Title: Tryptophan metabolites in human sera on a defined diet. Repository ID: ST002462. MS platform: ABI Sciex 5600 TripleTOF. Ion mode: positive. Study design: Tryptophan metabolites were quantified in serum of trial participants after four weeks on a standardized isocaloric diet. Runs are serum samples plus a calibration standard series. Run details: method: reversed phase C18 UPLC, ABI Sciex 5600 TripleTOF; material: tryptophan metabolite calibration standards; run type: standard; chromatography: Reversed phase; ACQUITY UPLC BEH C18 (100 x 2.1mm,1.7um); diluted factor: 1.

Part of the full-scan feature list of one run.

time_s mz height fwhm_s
1012 141.104 6.1e1 16
1014 331.249 1.2e2 32
1014 311.218 1.0e2 30
1014 340.401 9.5e1 14
1014 329.199 9.3e1 18
1014 143.122 8.7e1 21
1014 143.096 5.0e1 18
1017 259.223 1.6e2 23
1017 351.223 1.4e2 55
1017 171.095 1.1e2 18
1017 413.233 8.4e1 18
1017 149.109 6.8e1 18
1019 251.208 1.7e2 60
1019 229.240 1.5e2 39
1019 245.107 1.4e2 39
1019 429.380 1.1e2 18
1019 196.128 1.0e2 32
1021 369.237 1.6e2 41
1021 255.262 1.6e2 41
1021 329.308 1.3e2 28
1021 341.202 1.3e2 32
1021 417.352 1.1e2 34
1021 372.148 1.0e2 69
1021 339.312 1.0e2 25
1021 197.138 8.6e1 23
1024 169.105 1.8e2 16
1024 267.153 1.4e2 69
1024 327.120 1.3e2 30
1024 269.169 1.0e2 16
1024 205.004 9.1e1 23
1024 216.947 9.1e1 21
1026 90.514 2.2e2 30
1026 220.015 2.1e2 21
1026 121.040 1.9e2 23
1026 342.201 1.8e2 23
1026 273.200 1.5e2 39
1026 365.187 1.5e2 32
1026 373.149 1.4e2 21
1026 405.329 1.4e2 30
1026 351.348 1.4e2 18
1026 493.275 1.4e2 23
1026 70.996 1.3e2 18
1026 242.311 1.3e2 46
1026 102.100 1.2e2 39
1026 88.119 1.2e2 28
1026 355.157 1.2e2 23
1026 352.355 1.1e2 28
1026 326.418 1.1e2 23
1026 368.350 1.1e2 44
1026 431.331 1.1e2 28
1026 355.119 1.1e2 21
1026 419.304 9.4e1 16
1026 138.141 8.0e1 34
1026 129.082 7.6e1 23
1026 319.261 6.9e1 18
1028 300.181 2.1e2 37
1028 257.279 1.4e2 32
1028 371.212 1.4e2 34
1028 473.408 1.3e2 34
1028 375.339 1.2e2 55
1028 199.193 1.1e2 44
1028 209.140 9.7e1 25
1028 373.362 9.6e1 23
1028 269.279 9.4e1 18
1028 303.270 9.3e1 21
1028 395.219 8.4e1 18
1028 239.152 7.4e1 23
1028 97.109 5.4e1 37
1030 373.321 2.2e2 30
1030 475.301 2.1e2 18
1030 489.424 2.1e2 39
1030 281.281 1.8e2 14
1030 425.272 1.6e2 11
1030 389.313 1.5e2 30
1030 285.313 1.4e2 23
1030 239.264 1.3e2 32
1030 227.227 1.3e2 32
1030 464.435 1.2e2 16
1030 339.346 1.2e2 14
1030 293.209 1.0e2 32
1030 249.213 9.4e1 25
1030 186.243 6.0e1 18
1033 327.240 1.8e2 53
1033 311.187 1.5e2 14
1033 151.045 8.5e1 30
1033 206.110 7.0e1 23
1035 341.346 1.8e2 11
1035 359.187 1.4e2 28
1035 395.379 1.4e2 16
1035 218.133 1.2e2 30
1035 401.360 1.2e2 28
1035 255.154 8.2e1 16
1035 384.345 6.9e1 14
1037 313.313 2.0e2 16
1037 461.392 1.7e2 16
1037 306.196 1.7e2 83
1037 215.114 1.6e2 30
1037 226.205 1.6e2 48
1037 163.092 1.2e2 14
1037 314.184 1.1e2 28
1037 271.297 1.0e2 21
1037 153.108 1.0e2 41
1037 293.246 9.9e1 14
1037 171.098 9.1e1 32
1037 141.996 8.0e1 16
1037 249.177 7.6e1 41
1040 323.186 1.5e2 16
1040 325.204 1.0e2 25
1042 239.180 1.3e2 23
1042 234.115 1.1e2 18
1042 350.296 1.1e2 14
1042 229.171 9.6e1 16
1042 281.173 9.5e1 16
1042 243.912 7.6e1 23
1042 222.009 7.5e1 18
1042 284.330 6.6e1 14
1044 309.170 1.4e2 60
1044 249.139 9.4e1 18
1044 253.133 7.9e1 16
1044 201.097 7.8e1 23
1044 135.130 6.4e1 25
1049 253.209 1.0e2 51
1049 179.087 8.7e1 23
1049 90.983 8.6e1 74
1049 153.070 7.4e1 30
1049 127.973 6.8e1 32
1049 175.166 6.4e1 30
1049 102.963 4.6e1 14
1051 188.075 2.0e2 92
1051 385.284 1.9e2 9
1051 271.148 1.7e2 32
1051 257.170 1.7e2 21
1051 420.374 1.6e2 16
1051 242.315 1.5e2 18
1051 125.104 1.5e2 44
1051 253.172 1.3e2 28
1051 174.100 1.3e2 34
1051 327.218 1.3e2 34
1051 153.144 1.1e2 9
1051 145.137 1.1e2 30
1051 209.179 1.1e2 30
1051 223.195 1.0e2 34
1051 461.386 1.0e2 28
1051 269.167 9.1e1 30
1051 267.192 8.1e1 28
1051 135.939 6.1e1 32
1053 223.123 1.4e2 53
1053 99.052 6.1e1 14
1056 301.174 1.0e2 18
1056 186.137 7.9e1 11
1060 237.137 2.0e2 34
1060 221.177 1.8e2 41
1060 353.205 1.5e2 30
1060 125.117 1.3e2 11
1060 209.141 1.2e2 16
1060 185.005 1.2e2 34
1060 269.240 1.2e2 51
1060 184.907 1.1e2 41
1060 350.301 1.1e2 16
1060 204.163 9.4e1 11
1060 293.204 8.8e1 21
1060 217.185 8.4e1 9
1060 437.294 8.1e1 21
1060 223.156 8.1e1 25
1060 109.075 7.9e1 37
1060 193.107 7.8e1 25
1060 122.092 7.6e1 14
1060 116.154 7.4e1 25
1060 191.089 7.0e1 25
1063 151.143 8.1e1 30
1063 200.115 5.9e1 14
1063 395.221 5.9e1 16
1065 221.141 1.4e2 12
1065 371.365 1.2e2 14
1065 277.178 1.2e2 11
1065 206.112 1.1e2 18
1065 177.074 1.0e2 21
1065 375.338 9.8e1 16
1067 226.207 1.4e2 14
1067 394.315 1.3e2 16
1067 239.266 1.2e2 18
1067 211.193 1.2e2 37
1067 207.160 9.8e1 28
1067 225.115 9.8e1 37
1067 161.031 8.8e1 30
1067 178.143 8.0e1 39
1067 224.096 7.1e1 25
1067 247.197 6.3e1 18
1067 202.129 6.0e1 14
1070 240.156 6.5e1 14
1070 93.078 4.6e1 25
1072 215.150 2.2e2 48
1072 139.125 2.0e2 28
1072 213.134 1.9e2 32
1072 443.387 1.9e2 14
1072 54.036 1.7e2 28
1072 128.972 1.6e2 46
1072 70.997 1.5e2 23
1072 112.966 1.4e2 25
1072 145.969 1.3e2 39
1072 129.065 1.2e2 39
1072 171.098 1.2e2 37
1072 242.312 1.2e2 48
1072 84.051 1.2e2 37
1072 163.128 1.2e2 55
1072 130.978 1.2e2 53
1072 327.184 1.1e2 21
1072 149.107 9.6e1 41
1072 302.180 9.1e1 34
1072 125.998 9.0e1 51
1072 151.128 9.0e1 34
1072 81.076 8.1e1 39
1072 139.089 7.5e1 37
1072 102.136 7.3e1 53
1072 52.008 7.1e1 55
1072 84.952 6.6e1 46
1072 64.010 4.8e1 28
1076 113.142 2.2e2 34
1076 115.104 2.2e2 28
1076 91.061 2.1e2 14
1076 235.197 2.1e2 39
1076 255.227 2.1e2 41
1076 103.964 2.1e2 23
1076 357.193 2.1e2 23
1076 283.209 2.0e2 25
1076 315.216 2.0e2 34
1076 273.200 2.0e2 32
1076 123.092 1.9e2 21
1076 140.082 1.9e2 30
1076 295.188 1.9e2 23
1076 267.153 1.8e2 16
1076 371.361 1.8e2 23
1076 234.120 1.8e2 37
1076 275.196 1.8e2 23
1076 185.136 1.8e2 48
1076 218.137 1.7e2 37
1076 365.183 1.7e2 37
1076 226.978 1.7e2 41
1076 371.273 1.6e2 25
1076 209.105 1.6e2 60
1076 237.138 1.5e2 28
1076 181.105 1.5e2 39
1076 138.991 1.5e2 30
1076 101.972 1.3e2 37
1076 235.125 1.3e2 25
1076 91.513 1.3e2 21
1076 155.091 1.2e2 16
1076 243.154 1.2e2 23
1076 253.136 1.1e2 37
1076 109.111 1.1e2 39
1076 121.112 1.0e2 60
1076 99.958 1.0e2 44
1076 148.102 1.0e2 44
1076 255.151 1.0e2 28
1076 473.412 1.0e2 30
1076 297.165 9.8e1 37
1076 139.053 9.7e1 74
1076 285.167 9.6e1 16
1076 105.963 9.1e1 48
1076 293.208 9.1e1 14
1076 168.089 8.7e1 57
1076 79.027 8.7e1 46
1076 337.150 8.6e1 30
1076 223.139 8.4e1 21
1076 266.206 8.3e1 76
1076 199.192 8.2e1 37
1076 240.223 7.8e1 32
1076 149.075 7.8e1 18
1076 137.127 7.7e1 28
1076 249.212 7.5e1 23
1076 227.226 7.4e1 28
1076 107.094 7.1e1 16
1076 113.045 6.9e1 37
1076 200.093 6.6e1 16
1076 113.070 5.9e1 32
1076 130.172 5.8e1 28
1076 157.140 5.7e1 16
1076 95.056 4.9e1 16
1079 170.114 8.4e1 14
1081 496.491 2.0e2 16
1081 325.312 1.9e2 16
1081 487.424 1.9e2 21
1081 393.262 1.6e2 28
1081 280.195 1.6e2 28
1081 323.185 1.6e2 16
1081 193.145 1.6e2 23
1081 251.156 1.5e2 28
1081 327.241 1.5e2 21
1081 327.120 1.4e2 18
1081 429.377 1.4e2 23
1081 369.237 1.1e2 28
1081 229.166 1.1e2 34
1081 285.315 1.1e2 23
1081 271.187 9.4e1 16
1081 245.129 8.9e1 67
1081 165.107 8.6e1 60
1081 445.179 7.6e1 14
1081 110.019 6.8e1 30
1081 351.146 6.6e1 16
1083 339.183 1.7e2 28
1083 196.126 1.7e2 28
1083 255.260 1.6e2 28
1083 359.355 1.6e2 16
1083 182.982 1.5e2 37
1083 341.200 1.1e2 48
1083 153.107 1.1e2 53
1083 291.190 9.9e1 41
1083 209.141 9.5e1 21
1083 151.146 8.2e1 53
1086 413.379 1.2e2 23
1086 452.454 8.2e1 9
1086 158.135 7.8e1 12
1086 123.128 7.4e1 71
1088 241.135 2.0e2 32
1088 293.172 1.8e2 25
1088 307.188 1.7e2 16
1088 385.232 1.7e2 30
1088 193.104 1.6e2 18
1088 384.373 1.6e2 16
1088 373.320 1.6e2 28
1088 395.382 1.5e2 28
1088 178.178 1.5e2 37
1088 437.404 1.4e2 21
1088 225.144 1.1e2 21
1088 138.994 9.9e1 11
1088 435.332 9.2e1 14
1088 123.066 9.0e1 30
1088 207.196 8.9e1 14
1088 135.093 8.4e1 34
1088 200.116 8.0e1 32
1088 192.159 7.8e1 23
1088 203.075 6.3e1 18
1088 321.279 5.8e1 16
1088 116.153 5.2e1 48
1090 351.223 1.5e2 44
1090 262.184 1.1e2 14
1090 197.177 1.0e2 16
1090 161.029 9.1e1 28
1090 207.125 8.1e1 18
1090 229.229 6.9e1 9
1090 175.168 3.4e1 14
1093 121.038 7.9e1 9
1093 83.055 2.4e1 18
1095 74.101 3.4e1 25
1099 67.046 7.5e1 34
1102 315.211 1.0e2 25
1102 127.973 8.7e1 25
1102 153.069 8.3e1 21
1102 229.241 8.1e1 41
1102 125.072 6.4e1 25
1102 81.075 5.5e1 9
1106 357.193 1.9e2 16
1106 405.328 1.6e2 30
1106 301.114 1.5e2 28
1106 157.100 1.4e2 14
1106 178.179 1.4e2 25
1106 457.410 1.3e2 21
1106 363.124 1.3e2 18
1106 385.229 1.2e2 7
1106 167.052 9.4e1 21
1106 178.142 9.0e1 34
1106 125.120 9.0e1 30
1106 169.102 7.6e1 18
1106 209.179 6.9e1 21
1106 80.952 6.1e1 23
1106 123.054 5.9e1 21
1106 115.087 5.2e1 12
1109 136.075 1.8e2 18
1109 215.150 1.8e2 48
1109 371.149 1.7e2 18
1109 138.991 1.6e2 9
1109 373.321 1.4e2 12
1109 188.077 1.4e2 46
1109 275.196 1.3e2 14
1109 383.350 1.1e2 14
1109 251.153 1.0e2 25
1109 51.013 1.0e2 23
1109 141.009 9.2e1 16
1109 145.969 9.2e1 23
1109 223.123 8.6e1 21
1109 213.173 7.9e1 16
1109 129.080 7.4e1 46
1109 277.178 7.3e1 23
1109 61.011 7.1e1 28
1109 326.420 7.0e1 30
1109 101.070 6.6e1 28
1109 64.010 6.3e1 18
1109 240.118 6.2e1 23
1109 130.171 5.8e1 21
1109 109.075 5.8e1 21
1109 181.141 5.8e1 23
1109 111.125 5.1e1 16
1109 117.945 4.6e1 30
1109 249.213 4.6e1 18
1111 90.515 1.9e2 14
1111 123.092 1.2e2 16
1111 182.980 1.2e2 25
1111 207.197 6.7e1 14
1113 371.363 1.8e2 21
1113 279.127 1.8e2 18
